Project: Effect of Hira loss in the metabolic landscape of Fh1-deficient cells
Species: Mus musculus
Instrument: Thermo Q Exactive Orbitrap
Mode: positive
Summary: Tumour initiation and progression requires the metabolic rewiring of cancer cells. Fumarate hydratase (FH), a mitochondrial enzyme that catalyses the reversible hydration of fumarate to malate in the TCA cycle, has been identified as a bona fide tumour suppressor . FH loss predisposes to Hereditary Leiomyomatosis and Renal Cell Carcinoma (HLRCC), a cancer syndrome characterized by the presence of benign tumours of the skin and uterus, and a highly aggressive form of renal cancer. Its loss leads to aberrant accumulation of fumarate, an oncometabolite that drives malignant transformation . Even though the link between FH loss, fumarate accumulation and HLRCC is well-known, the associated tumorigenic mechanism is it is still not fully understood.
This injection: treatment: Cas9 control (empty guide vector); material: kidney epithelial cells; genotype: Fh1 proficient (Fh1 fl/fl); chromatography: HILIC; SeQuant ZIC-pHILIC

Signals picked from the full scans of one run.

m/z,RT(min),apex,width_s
76.039,11.33,3.3e5,5
559.157,11.35,1.8e6,16
610.231,11.35,1.2e6,15
86.060,11.35,7.0e5,25
656.251,11.35,7.0e5,8
260.053,11.35,6.6e5,8
425.178,11.35,4.4e5,10
184.042,11.35,4.2e5,13
461.138,11.35,3.5e5,8
637.134,11.35,3.4e5,7
289.161,11.35,3.2e5,6
358.163,11.35,3.1e5,13
88.076,11.37,1.9e6,21
284.032,11.37,4.7e5,16
587.247,11.37,4.4e5,15
275.103,11.37,4.3e5,7
97.040,11.37,3.7e5,22
241.031,11.39,2.7e6,14
476.199,11.39,2.2e6,14
330.072,11.39,5.5e5,8
506.205,11.39,3.0e5,17
298.096,11.41,5.2e5,21
140.082,11.41,4.3e5,12
110.071,11.41,3.8e5,10
100.076,11.41,3.5e5,7
448.177,11.41,3.1e5,7
405.199,11.41,2.8e5,17
144.048,11.43,2.7e6,17
266.109,11.43,4.9e5,16
132.077,11.44,1.7e6,15
235.092,11.44,1.0e6,8
123.074,11.44,5.0e5,14
184.139,11.44,3.4e5,10
276.119,11.46,1.1e6,8
139.098,11.46,6.5e5,10
142.086,11.46,4.3e5,8
163.098,11.46,4.1e5,10
183.078,11.48,3.5e5,8
155.081,11.48,2.7e5,9
625.114,11.50,1.8e6,10
212.109,11.50,1.4e6,227
422.035,11.50,9.9e5,10
184.056,11.50,4.1e5,12
168.065,11.50,2.8e5,6
184.008,11.50,2.8e5,9
227.139,11.50,2.6e5,7
340.027,11.52,1.1e6,20
290.020,11.52,8.5e5,10
213.040,11.52,7.1e5,6
405.009,11.52,5.7e5,7
455.075,11.52,3.9e5,8
422.183,11.52,3.9e5,16
84.064,11.52,3.3e5,6
819.122,11.52,3.2e5,5
235.154,11.52,3.2e5,9
630.069,11.52,2.6e5,12
423.078,11.54,1.2e6,7
138.055,11.54,9.2e5,8
234.025,11.54,5.5e5,7
292.113,11.54,5.4e5,9
184.057,11.54,4.5e5,13
232.140,11.54,3.0e5,15
505.221,11.54,2.7e5,17
199.180,11.56,3.3e5,14
258.153,11.56,3.1e5,10
349.117,11.56,2.8e5,17
229.118,11.58,2.6e5,16
424.185,11.60,7.8e5,37
292.102,11.60,6.1e5,8
187.127,11.60,3.9e5,79
343.164,11.60,3.9e5,12
428.275,11.60,3.5e5,24
394.188,11.60,3.2e5,13
239.148,11.60,3.0e5,9
312.158,11.60,2.7e5,15
519.127,11.60,2.5e5,9
360.047,11.60,2.3e5,13
324.059,11.62,1.8e6,9
615.153,11.62,1.2e6,9
274.092,11.62,6.2e5,8
212.115,11.62,4.5e5,28
336.180,11.62,3.7e5,6
358.163,11.62,3.1e5,10
684.201,11.62,2.3e5,15
520.182,11.64,5.1e5,22
225.134,11.64,3.6e5,35
473.191,11.64,3.2e5,13
240.142,11.64,2.5e5,8
212.087,11.66,2.5e6,36
262.103,11.66,1.0e6,12
196.080,11.66,4.0e5,36
198.113,11.66,3.0e5,23
224.185,11.66,2.4e5,8
74.097,11.68,2.9e6,27
146.980,11.68,2.6e6,19
120.065,11.68,2.3e6,37
86.060,11.68,1.5e6,8
113.071,11.68,1.3e6,320
114.066,11.68,1.2e6,19
157.170,11.68,1.2e6,16
